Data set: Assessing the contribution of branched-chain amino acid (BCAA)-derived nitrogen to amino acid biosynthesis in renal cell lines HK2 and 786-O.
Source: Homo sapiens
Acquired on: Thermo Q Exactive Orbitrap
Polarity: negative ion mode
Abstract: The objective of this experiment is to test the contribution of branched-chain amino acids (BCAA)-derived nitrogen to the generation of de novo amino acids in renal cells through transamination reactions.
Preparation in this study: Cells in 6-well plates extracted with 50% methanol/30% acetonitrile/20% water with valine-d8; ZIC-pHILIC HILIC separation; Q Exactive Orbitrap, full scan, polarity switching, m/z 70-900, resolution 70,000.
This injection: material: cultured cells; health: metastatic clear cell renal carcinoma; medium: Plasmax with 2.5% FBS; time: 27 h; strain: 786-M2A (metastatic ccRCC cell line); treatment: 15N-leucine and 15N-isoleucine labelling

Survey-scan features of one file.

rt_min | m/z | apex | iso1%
17.54 | 537.831 | 4.9e5 | -
17.54 | 383.888 | 4.5e5 | -
17.54 | 674.796 | 4.5e5 | -
17.54 | 355.901 | 4.2e5 | -
17.54 | 128.980 | 4.1e5 | -
17.54 | 399.884 | 4.0e5 | -
17.54 | 180.960 | 3.6e5 | -
17.54 | 663.805 | 3.6e5 | -
17.54 | 323.905 | 3.1e5 | -
17.54 | 286.924 | 3.0e5 | -
17.54 | 396.860 | 2.9e5 | -
17.54 | 363.886 | 1.5e5 | -
17.54 | 205.965 | 1.3e5 | -
17.56 | 587.795 | 6.1e5 | -
17.56 | 609.791 | 5.5e5 | -
17.56 | 294.889 | 4.5e5 | -
17.56 | 503.824 | 4.1e5 | -
17.56 | 183.983 | 4.0e5 | -
17.56 | 293.919 | 3.8e5 | -
17.56 | 556.805 | 3.7e5 | -
17.56 | 253.927 | 2.7e5 | -
17.56 | 454.351 | 2.5e5 | -
17.56 | 438.865 | 1.5e5 | -
17.56 | 704.764 | 1.3e5 | -
17.58 | 640.778 | 8.6e5 | 15
17.58 | 102.990 | 7.7e5 | -
17.58 | 162.981 | 6.5e5 | -
17.58 | 100.989 | 6.1e5 | -
17.58 | 228.965 | 5.6e5 | -
17.58 | 100.996 | 4.6e5 | -
17.58 | 381.879 | 4.0e5 | -
17.58 | 188.964 | 3.1e5 | -
17.58 | 165.973 | 3.0e5 | -
17.58 | 400.944 | 3.0e5 | -
17.58 | 290.932 | 2.8e5 | -
17.58 | 294.952 | 2.4e5 | -
17.58 | 122.981 | 2.4e5 | -
17.58 | 184.992 | 1.1e5 | -
17.58 | 166.978 | 1.0e5 | -
17.60 | 668.762 | 9.6e5 | -
17.60 | 302.890 | 7.5e5 | -
17.60 | 648.765 | 6.4e5 | -
17.60 | 681.752 | 5.5e5 | -
17.60 | 746.744 | 4.9e5 | -
17.60 | 376.370 | 3.7e5 | -
17.60 | 100.975 | 3.7e5 | -
17.60 | 712.752 | 3.0e5 | -
17.60 | 505.826 | 2.8e5 | -
17.60 | 621.283 | 2.7e5 | 95
17.60 | 257.922 | 2.4e5 | -
17.60 | 85.986 | 2.3e5 | -
17.60 | 340.909 | 2.2e5 | -
17.60 | 184.942 | 2.0e5 | -
17.63 | 409.356 | 8.0e5 | -
17.63 | 606.788 | 7.9e5 | -
17.63 | 356.374 | 6.8e5 | -
17.63 | 701.748 | 5.5e5 | -
17.63 | 595.784 | 5.3e5 | -
17.63 | 662.772 | 5.1e5 | -
17.63 | 484.829 | 3.8e5 | -
17.63 | 188.932 | 3.8e5 | -
17.63 | 584.806 | 3.5e5 | -
17.63 | 617.777 | 3.2e5 | -
17.63 | 141.981 | 1.8e5 | -
17.63 | 142.982 | 1.8e5 | -
17.63 | 511.812 | 1.2e5 | -
17.65 | 575.788 | 7.8e5 | -
17.65 | 469.823 | 6.7e5 | -
17.65 | 432.872 | 5.0e5 | -
17.65 | 583.775 | 4.7e5 | -
17.65 | 636.756 | 4.6e5 | -
17.65 | 465.834 | 4.6e5 | -
17.65 | 477.810 | 4.0e5 | -
17.65 | 689.739 | 3.8e5 | -
17.65 | 670.759 | 3.7e5 | -
17.65 | 418.857 | 3.5e5 | -
17.65 | 498.844 | 3.5e5 | -
17.65 | 625.764 | 2.8e5 | -
17.65 | 518.796 | 2.5e5 | -
17.65 | 425.842 | 2.3e5 | -
17.65 | 372.860 | 2.0e5 | -
17.65 | 452.818 | 8.6e4 | -
17.67 | 622.761 | 6.0e5 | -
17.67 | 684.736 | 5.4e5 | -
17.67 | 378.864 | 4.5e5 | -
17.67 | 392.880 | 3.9e5 | -
17.67 | 603.770 | 3.5e5 | -
17.67 | 478.841 | 3.2e5 | -
17.67 | 417.343 | 3.0e5 | -
17.67 | 646.743 | 2.9e5 | -
17.67 | 145.123 | 2.9e5 | -
17.67 | 728.725 | 2.8e5 | -
17.67 | 450.817 | 2.2e5 | -
17.67 | 425.330 | 2.2e5 | -
17.67 | 697.725 | 2.1e5 | -
17.67 | 709.734 | 2.0e5 | -
17.67 | 678.748 | 1.8e5 | -
17.69 | 266.913 | 8.7e5 | -
17.69 | 371.846 | 6.6e5 | -
17.69 | 660.718 | 6.4e5 | -
17.69 | 326.908 | 6.2e5 | -
17.69 | 391.843 | 5.2e5 | -
17.69 | 312.894 | 4.5e5 | -
17.69 | 253.906 | 4.2e5 | -
17.69 | 220.944 | 3.8e5 | -
17.69 | 399.862 | 2.7e5 | -
17.69 | 490.779 | 2.4e5 | -
17.71 | 359.870 | 9.5e5 | -
17.71 | 272.900 | 7.6e5 | -
17.71 | 187.934 | 6.8e5 | -
17.71 | 286.916 | 6.6e5 | -
17.71 | 344.862 | 4.8e5 | -
17.71 | 162.967 | 4.8e5 | -
17.71 | 100.989 | 4.1e5 | -
17.71 | 580.770 | 3.9e5 | -
17.71 | 472.832 | 3.8e5 | -
17.71 | 375.844 | 3.6e5 | -
17.71 | 638.735 | 3.4e5 | -
17.71 | 686.736 | 2.8e5 | -
17.71 | 309.872 | 2.7e5 | -
17.71 | 481.808 | 2.5e5 | -
17.71 | 342.882 | 2.2e5 | -
17.71 | 269.880 | 1.9e5 | -
17.71 | 415.836 | 1.7e5 | -
17.71 | 412.831 | 1.6e5 | -
17.71 | 413.835 | 1.6e5 | -
17.71 | 652.730 | 1.5e5 | -
17.71 | 440.802 | 1.5e5 | -
17.71 | 269.901 | 1.5e5 | -
17.71 | 662.716 | 1.4e5 | -
17.71 | 448.846 | 1.2e5 | -
17.71 | 360.851 | 8.7e4 | -
17.73 | 410.835 | 8.7e5 | -
17.73 | 184.929 | 8.0e5 | -
17.73 | 162.947 | 5.4e5 | -
17.73 | 594.746 | 5.1e5 | -
17.73 | 161.957 | 3.5e5 | -
17.73 | 344.823 | 3.1e5 | -
17.73 | 485.797 | 3.0e5 | -
17.73 | 290.893 | 2.8e5 | -
17.73 | 600.780 | 2.4e5 | -
17.73 | 161.952 | 2.2e5 | -
17.73 | 556.751 | 2.2e5 | -
17.73 | 596.743 | 2.0e5 | -
17.73 | 218.926 | 1.9e5 | -
17.73 | 616.753 | 1.7e5 | -
17.73 | 224.921 | 1.4e5 | -
17.73 | 645.746 | 1.3e5 | -
17.75 | 488.782 | 8.4e5 | -
17.75 | 532.772 | 8.0e5 | -
17.75 | 388.852 | 7.6e5 | -
17.75 | 464.763 | 4.3e5 | -
17.75 | 206.928 | 4.2e5 | -
17.75 | 426.808 | 4.1e5 | -
17.75 | 570.727 | 3.7e5 | -
17.75 | 676.692 | 3.6e5 | -
17.75 | 548.746 | 3.1e5 | -
17.75 | 390.849 | 2.0e5 | -
17.75 | 288.874 | 1.9e5 | -
17.75 | 654.708 | 1.9e5 | -
17.75 | 379.833 | 1.9e5 | -
17.75 | 372.846 | 1.7e5 | -
17.75 | 534.770 | 1.6e5 | -
17.75 | 102.064 | 1.6e5 | -
17.75 | 280.881 | 1.6e5 | -
17.75 | 100.964 | 1.5e5 | -
17.75 | 510.789 | 1.5e5 | -
17.75 | 184.935 | 1.4e5 | -
17.75 | 493.784 | 1.3e5 | -
17.75 | 300.872 | 1.2e5 | -
17.75 | 320.834 | 1.1e5 | -
17.75 | 204.883 | 9.6e4 | -
17.75 | 244.866 | 8.5e4 | -
17.75 | 406.824 | 6.3e4 | -
17.77 | 194.907 | 7.2e5 | -
17.77 | 320.843 | 5.3e5 | -
17.77 | 154.915 | 4.7e5 | -
17.77 | 344.852 | 4.4e5 | -
17.77 | 216.915 | 3.9e5 | -
17.77 | 404.825 | 3.6e5 | -
17.77 | 384.815 | 3.5e5 | -
17.77 | 182.927 | 2.4e5 | -
17.77 | 238.897 | 2.0e5 | -
17.77 | 504.755 | 1.9e5 | -
17.77 | 180.952 | 1.9e5 | -
17.77 | 204.903 | 1.9e5 | -
17.77 | 289.899 | 1.7e5 | -
17.77 | 240.889 | 1.6e5 | -
17.77 | 488.807 | 1.6e5 | -
17.77 | 322.841 | 1.4e5 | -
17.77 | 158.950 | 1.4e5 | -
17.77 | 420.799 | 1.0e5 | -
17.77 | 123.980 | 8.9e4 | -
17.79 | 236.861 | 8.4e5 | -
17.79 | 244.931 | 5.0e5 | -
17.79 | 183.934 | 2.9e5 | -
17.79 | 97.984 | 2.3e5 | -
17.79 | 398.791 | 2.2e5 | -
17.79 | 278.851 | 2.2e5 | -
17.79 | 198.962 | 2.1e5 | -
